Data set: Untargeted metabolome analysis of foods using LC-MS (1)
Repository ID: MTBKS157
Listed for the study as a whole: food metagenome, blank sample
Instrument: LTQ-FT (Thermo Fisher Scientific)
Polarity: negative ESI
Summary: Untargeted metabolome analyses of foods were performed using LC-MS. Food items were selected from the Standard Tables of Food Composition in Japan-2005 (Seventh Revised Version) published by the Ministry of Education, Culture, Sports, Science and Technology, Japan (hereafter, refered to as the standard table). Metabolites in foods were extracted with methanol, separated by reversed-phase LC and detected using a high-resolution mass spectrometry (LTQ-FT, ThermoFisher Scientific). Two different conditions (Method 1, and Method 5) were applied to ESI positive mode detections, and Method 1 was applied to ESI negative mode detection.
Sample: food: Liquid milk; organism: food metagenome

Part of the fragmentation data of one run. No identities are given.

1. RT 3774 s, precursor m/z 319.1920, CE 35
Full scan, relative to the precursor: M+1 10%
abundant (20-100%): 301.2673
less abundant (5-20%): 257.3201, 283.0978
low abundance (0-5%): 241.2757, 272.9176, 284.1243

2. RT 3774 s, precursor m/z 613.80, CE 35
abundant (20-100%): 315.2017, 439.6726, 529.9285, 567.8671, 575.4339, 583.7123, 595.0656
less abundant (5-20%): 271.2580, 427.4412, 491.7875, 499.2141, 502.7589, 521.9237, 541.9146, 550.0699, 569.3399, 570.4388, 572.7881

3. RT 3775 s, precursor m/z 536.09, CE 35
abundant (20-100%): 498.1525, 500.2042
less abundant (5-20%): 177.8221, 215.8447, 257.9957, 264.8584, 314.1977, 384.0067, 404.2068, 407.2972, 446.4767, 464.0904, 472.9788, 474.8118, 476.6979, 490.0393, 491.2903, 518.1837

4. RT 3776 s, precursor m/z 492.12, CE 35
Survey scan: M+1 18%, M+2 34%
abundant (20-100%): 454.1871, 456.3007
less abundant (5-20%): 445.4240, 455.3779, 473.9299, 475.0410
low abundance (0-5%): 396.3802, 429.2192, 447.5365, 449.6532, 457.2938

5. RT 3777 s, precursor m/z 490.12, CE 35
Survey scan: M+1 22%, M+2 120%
abundant (20-100%): 454.3374
less abundant (5-20%): 452.2758
low abundance (0-5%): 382.2975, 455.1504, 466.4151, 472.8332

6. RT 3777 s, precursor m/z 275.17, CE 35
abundant (20-100%): 257.2463
less abundant (5-20%): 259.2284

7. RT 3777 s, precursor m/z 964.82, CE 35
abundant (20-100%): 488.8168, 682.0600, 795.1877, 880.6423, 946.5209

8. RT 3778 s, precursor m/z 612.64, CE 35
abundant (20-100%): 501.1653, 546.6207, 566.5027
less abundant (5-20%): 356.1451, 387.2197, 457.4690, 516.0709, 536.5354, 539.7896, 552.2395, 556.7361, 568.8074, 572.9692, 575.4835, 576.1880, 590.4083, 593.8829, 595.1631

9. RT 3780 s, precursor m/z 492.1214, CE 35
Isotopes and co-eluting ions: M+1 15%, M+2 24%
abundant (20-100%): 454.1677, 455.4490, 456.3035
less abundant (5-20%): 445.5446, 474.3307
low abundance (0-5%): 406.9214, 411.7238, 417.9731, 457.3048

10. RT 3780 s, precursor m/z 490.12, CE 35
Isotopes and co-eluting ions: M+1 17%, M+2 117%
abundant (20-100%): 454.2544
low abundance (0-5%): 395.4321, 429.9456, 443.9033, 453.1952, 455.4688, 473.1908, 480.4145

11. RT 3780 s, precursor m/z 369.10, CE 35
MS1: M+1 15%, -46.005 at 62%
abundant (20-100%): 323.2154, 351.3662
less abundant (5-20%): 333.2097
low abundance (0-5%): 275.3265, 309.1805, 324.0178, 325.3704

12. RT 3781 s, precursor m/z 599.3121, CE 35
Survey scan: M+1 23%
abundant (20-100%): 240.8880, 283.2653, 315.2408, 581.0483
less abundant (5-20%): 427.7734, 463.3104, 511.4706, 543.3449, 560.5273, 563.2557
low abundance (0-5%): 275.1390, 317.0129, 410.2294, 537.3815, 566.5888, 568.3407, 570.9770, 581.8184

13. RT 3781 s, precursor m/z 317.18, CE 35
abundant (20-100%): 299.2173
less abundant (5-20%): 281.2426

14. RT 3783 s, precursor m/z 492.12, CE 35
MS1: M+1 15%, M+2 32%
abundant (20-100%): 454.2101, 455.2787, 456.3645
less abundant (5-20%): 445.3760, 446.2956, 457.3382, 474.1492
low abundance (0-5%): 409.3044, 429.4069, 430.4617, 433.4341, 464.7502, 473.4148

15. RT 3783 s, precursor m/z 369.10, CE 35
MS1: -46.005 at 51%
abundant (20-100%): 323.1599
less abundant (5-20%): 333.1139, 351.2502

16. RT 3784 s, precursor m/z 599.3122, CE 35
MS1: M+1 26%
abundant (20-100%): 240.9168, 283.3008, 315.2505, 419.3369
less abundant (5-20%): 527.1253, 553.7217, 578.9278, 580.6309
low abundance (0-5%): 285.1415, 307.2141, 414.4784, 428.1501, 467.3527, 471.1104, 524.9310, 559.3765, 567.2084, 582.4693

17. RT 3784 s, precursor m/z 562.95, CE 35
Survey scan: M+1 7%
abundant (20-100%): 289.1295, 305.3528, 352.9980, 466.3162, 470.3935, 482.7509, 489.1906, 519.0297, 526.0230, 527.3737, 539.7945, 544.7130, 545.4724
less abundant (5-20%): 307.1954, 508.8981, 516.5428, 518.1855, 530.7319

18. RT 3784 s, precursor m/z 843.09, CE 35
abundant (20-100%): 758.1368, 812.9371
less abundant (5-20%): 454.3134, 544.0284, 579.7328, 664.2004, 799.2867, 803.0896, 804.3978, 806.4726, 824.7883
low abundance (0-5%): 651.2654

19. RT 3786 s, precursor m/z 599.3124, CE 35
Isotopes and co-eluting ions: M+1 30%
abundant (20-100%): 241.0880, 283.2915, 315.1556, 419.3745
less abundant (5-20%): 222.8403, 316.1585, 336.0203, 437.0659, 460.7714, 478.9478, 495.9942, 507.3831, 514.6865, 554.9395, 556.0460, 564.7415, 581.1404, 582.2236

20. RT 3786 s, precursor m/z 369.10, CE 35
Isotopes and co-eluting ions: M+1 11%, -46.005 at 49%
abundant (20-100%): 323.2135
less abundant (5-20%): 333.1877, 350.2976, 351.3073
low abundance (0-5%): 311.1732, 353.1846

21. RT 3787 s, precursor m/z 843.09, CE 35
abundant (20-100%): 438.6938, 475.0527, 497.1257, 512.3894, 746.0399, 751.0078, 772.1155, 775.0006, 790.5895, 796.9055, 797.5198, 805.2139, 806.0310, 812.4438, 824.9804
less abundant (5-20%): 754.4786

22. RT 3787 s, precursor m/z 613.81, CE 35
abundant (20-100%): 325.1581, 341.9086, 433.0668, 473.9525, 518.0698, 540.4592, 567.6686, 576.8563, 577.5662, 578.2078, 595.8084, 604.6154
less abundant (5-20%): 205.1776, 313.3671, 314.1089, 464.0140, 469.3414, 557.3763

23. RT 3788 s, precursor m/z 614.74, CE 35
abundant (20-100%): 325.2545, 354.8514, 440.0435, 532.6032, 568.1948, 571.4773, 577.9658, 579.1944, 596.7455, 597.3699
less abundant (5-20%): 268.2126, 345.9311, 359.2604, 466.1786, 478.2318, 486.5618, 553.7324, 559.6021

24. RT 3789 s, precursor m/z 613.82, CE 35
abundant (20-100%): 381.3480, 439.3777, 517.3864, 530.3531, 558.8839, 568.0969, 569.5170, 577.8856, 578.5836, 595.9183
less abundant (5-20%): 278.0374, 449.3676, 455.5477, 499.1752, 500.2706, 512.4385, 527.3661, 583.2413

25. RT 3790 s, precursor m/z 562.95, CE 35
abundant (20-100%): 232.9399, 289.0773, 318.9243, 342.0819, 342.9023, 390.1082, 466.1454, 469.1744, 472.0093, 516.8449, 519.2684, 521.9189, 525.0729, 526.2138, 532.8881, 544.3417, 545.2753
less abundant (5-20%): 280.3350

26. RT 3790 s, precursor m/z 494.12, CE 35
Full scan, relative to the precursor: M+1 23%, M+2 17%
abundant (20-100%): 456.2230, 457.1858, 458.3402
less abundant (5-20%): 374.0024, 449.2935, 455.1318, 476.2062, 477.0893
low abundance (0-5%): 301.0040, 330.0017, 393.4196, 397.1237, 398.3042, 409.1168, 414.0747, 423.8958, 440.3024, 447.5292

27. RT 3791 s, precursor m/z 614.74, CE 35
abundant (20-100%): 196.0868, 312.0068, 339.2885, 411.7906, 413.4404, 440.0978, 466.3319, 469.1240, 500.4780, 517.7279, 527.0555, 539.8969, 554.3469, 569.8587, 570.7171, 573.0141, 589.5410, 592.0414

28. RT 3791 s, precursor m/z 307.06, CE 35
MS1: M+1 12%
abundant (20-100%): 227.0383
less abundant (5-20%): 271.1277, 289.2591
low abundance (0-5%): 125.0216, 177.0396, 261.0045, 265.3074, 288.2398

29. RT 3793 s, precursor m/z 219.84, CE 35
abundant (20-100%): 79.9348, 105.8723, 112.0183, 147.0683, 162.0568, 164.1241, 175.1302, 176.1966, 182.9029, 192.1430, 203.0187

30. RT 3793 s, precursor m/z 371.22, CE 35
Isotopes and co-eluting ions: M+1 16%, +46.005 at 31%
abundant (20-100%): 353.2381
less abundant (5-20%): 325.2660, 335.3431
low abundance (0-5%): 187.0715, 301.1818, 309.3438, 327.1703, 336.0680, 337.3675, 341.2425, 355.4256

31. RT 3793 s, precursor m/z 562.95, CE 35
abundant (20-100%): 467.0255, 474.4351, 482.3690, 499.0986, 503.8653, 516.5774, 517.3066, 526.2518, 545.6298
less abundant (5-20%): 177.8769, 365.1318, 396.1887, 431.0958, 490.1919, 502.3920, 505.0927, 518.7370, 527.0261

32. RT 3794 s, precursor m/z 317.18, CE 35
abundant (20-100%): 299.3216
less abundant (5-20%): 281.3263
low abundance (0-5%): 283.2118, 301.2862

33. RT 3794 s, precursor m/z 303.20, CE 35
abundant (20-100%): 285.2464
low abundance (0-5%): 257.2546, 267.2179

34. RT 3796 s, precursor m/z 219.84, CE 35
abundant (20-100%): 201.9433
less abundant (5-20%): 175.0353, 183.9707
low abundance (0-5%): 148.1644, 172.9518, 173.9844, 182.0278, 182.9880, 204.8828

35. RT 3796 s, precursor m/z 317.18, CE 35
abundant (20-100%): 281.3243, 299.1861
low abundance (0-5%): 273.1783, 283.0590

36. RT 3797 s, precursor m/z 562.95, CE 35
abundant (20-100%): 251.2217, 476.2743, 483.0743, 491.2222, 503.0164, 505.2438, 517.2393, 526.0673, 527.0035, 544.7881
less abundant (5-20%): 294.0470, 298.9700, 415.3100, 418.1187, 427.0061, 451.2480, 460.9860, 534.0875

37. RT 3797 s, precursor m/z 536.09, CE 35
abundant (20-100%): 279.9977, 363.2344, 448.1144, 464.4103, 498.2930, 500.1220
less abundant (5-20%): 201.1215, 273.7921, 283.2560, 294.1392, 298.9197, 427.8903, 433.5319, 436.3646, 440.0649, 477.2840, 491.2442, 517.8140

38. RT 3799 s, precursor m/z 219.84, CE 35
abundant (20-100%): 72.9204, 146.9913, 173.1053, 175.1568, 177.1168, 182.8984, 204.7826, 214.8013
less abundant (5-20%): 92.8823, 137.0803, 183.8291

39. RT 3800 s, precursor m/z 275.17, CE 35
abundant (20-100%): 257.1422
low abundance (0-5%): 259.0460

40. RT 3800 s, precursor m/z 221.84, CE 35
abundant (20-100%): 203.1556, 203.8845
less abundant (5-20%): 131.0646, 176.9131, 185.9551
low abundance (0-5%): 87.1204, 92.8949, 161.1740, 179.0605

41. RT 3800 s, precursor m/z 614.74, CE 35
abundant (20-100%): 267.9574, 284.9763, 354.9426, 370.9614, 439.7513, 529.5035, 537.8476, 543.1327, 547.1393, 568.7672, 570.1773, 579.0379, 597.1546
less abundant (5-20%): 241.2859, 293.0499, 568.1633, 611.7448

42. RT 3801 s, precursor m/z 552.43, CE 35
abundant (20-100%): 286.9831, 408.2672, 456.3727, 457.3385, 507.3415, 509.0876, 514.0572, 515.1202, 516.0645, 533.8431
less abundant (5-20%): 203.8610, 218.1047, 286.0001, 360.8870, 428.0524, 494.1578, 506.3373, 511.7855

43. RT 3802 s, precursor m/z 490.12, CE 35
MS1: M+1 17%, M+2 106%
abundant (20-100%): 454.2691
low abundance (0-5%): 444.1126, 452.1794, 455.2598, 472.3089

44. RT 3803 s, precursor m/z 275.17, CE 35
abundant (20-100%): 257.1671

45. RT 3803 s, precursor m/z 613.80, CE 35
abundant (20-100%): 574.8145, 595.3170, 596.0958
less abundant (5-20%): 232.9608, 285.9220, 316.0952, 335.3674, 405.4730, 517.5960, 542.5753, 553.4272, 567.0409, 568.1579, 570.2900, 577.7927, 582.9084, 593.5743, 598.1987

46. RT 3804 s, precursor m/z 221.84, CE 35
abundant (20-100%): 192.9130, 203.2028, 203.8396
less abundant (5-20%): 86.9024, 96.9500, 100.9821, 131.0007, 165.2119, 175.0118, 191.8052, 204.9476, 205.9696
low abundance (0-5%): 113.0564, 155.0421, 166.1059, 177.0927, 177.8341, 201.0190

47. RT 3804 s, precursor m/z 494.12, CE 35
abundant (20-100%): 456.2857, 457.1895, 458.2310
less abundant (5-20%): 403.7786, 420.8647, 432.3760, 447.6775, 455.1895, 475.8708, 476.9609
low abundance (0-5%): 372.0052, 386.0018, 449.4431, 450.9009, 459.1490, 470.0301, 478.2614

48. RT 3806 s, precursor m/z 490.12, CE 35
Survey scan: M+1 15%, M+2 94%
abundant (20-100%): 454.2276
low abundance (0-5%): 417.8288, 471.2961

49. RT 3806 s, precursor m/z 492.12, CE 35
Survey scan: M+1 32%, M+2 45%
abundant (20-100%): 454.2433, 455.2311, 456.2977
less abundant (5-20%): 445.4217
low abundance (0-5%): 438.1836, 473.9335

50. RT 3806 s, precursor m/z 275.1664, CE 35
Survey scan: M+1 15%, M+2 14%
abundant (20-100%): 257.1526

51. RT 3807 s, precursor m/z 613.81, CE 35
abundant (20-100%): 415.1935, 462.9254, 532.9781, 551.8558, 556.3449, 566.9957, 567.6602, 587.6804, 594.0596, 594.9990, 595.9023, 596.6185
less abundant (5-20%): 221.8104, 281.9679, 455.4717, 485.0371, 539.3987, 585.6511

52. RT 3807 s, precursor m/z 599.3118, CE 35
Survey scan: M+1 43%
abundant (20-100%): 241.0850, 315.0914, 332.8399, 419.1700, 420.3416, 462.7288, 499.1597, 504.1638, 578.7913, 579.7083, 581.7918, 582.7914
less abundant (5-20%): 242.0918, 453.3907, 535.9545, 562.0066, 564.2172, 591.8745

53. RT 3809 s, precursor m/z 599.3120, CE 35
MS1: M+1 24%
abundant (20-100%): 240.9370, 283.3397, 315.1906, 419.3804
less abundant (5-20%): 553.1758, 555.8561, 581.4698
low abundance (0-5%): 333.1377, 384.1370, 445.4023, 457.1760, 464.3857, 527.6191, 543.7440

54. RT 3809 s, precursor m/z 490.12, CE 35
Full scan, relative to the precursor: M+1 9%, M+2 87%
abundant (20-100%): 454.2165
less abundant (5-20%): 452.2217
low abundance (0-5%): 444.4577, 455.2083, 471.9638

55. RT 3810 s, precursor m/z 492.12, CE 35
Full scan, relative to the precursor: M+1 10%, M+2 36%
abundant (20-100%): 445.3404, 454.2500, 455.3679, 456.3693
less abundant (5-20%): 446.4712, 474.3473
low abundance (0-5%): 285.2115, 396.0930, 398.2493, 448.4953, 450.1174, 473.3048

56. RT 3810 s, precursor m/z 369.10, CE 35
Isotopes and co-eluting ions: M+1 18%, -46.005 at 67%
abundant (20-100%): 323.1076
less abundant (5-20%): 351.3622
low abundance (0-5%): 255.0922, 333.2319, 350.3706

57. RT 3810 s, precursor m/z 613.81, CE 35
abundant (20-100%): 278.8505, 425.3044, 517.3646, 567.8471, 569.4819, 583.5203, 588.8973, 595.1285, 599.1839
less abundant (5-20%): 324.9464, 353.2393, 420.2578, 475.6921, 536.4595, 558.6742, 561.4432, 571.1335, 575.4356

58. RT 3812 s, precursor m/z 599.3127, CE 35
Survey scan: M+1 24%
abundant (20-100%): 241.1320, 315.0912, 419.2823
less abundant (5-20%): 223.2212, 395.2771, 525.3058, 554.7381, 580.8706, 581.4778
low abundance (0-5%): 413.4025, 436.8377, 456.9602, 475.4085, 553.3624, 553.9941, 563.0838, 564.3152, 572.6238

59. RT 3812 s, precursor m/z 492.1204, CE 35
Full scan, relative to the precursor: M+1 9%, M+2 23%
abundant (20-100%): 454.1610, 455.4952, 456.2300
less abundant (5-20%): 445.2258, 446.3238, 457.1067
low abundance (0-5%): 412.0199, 448.2440, 473.2483, 474.2435

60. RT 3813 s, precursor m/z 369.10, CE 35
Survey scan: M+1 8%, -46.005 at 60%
abundant (20-100%): 323.1298
less abundant (5-20%): 351.2168
low abundance (0-5%): 311.0711, 313.1942, 324.8242, 332.2346, 341.0550
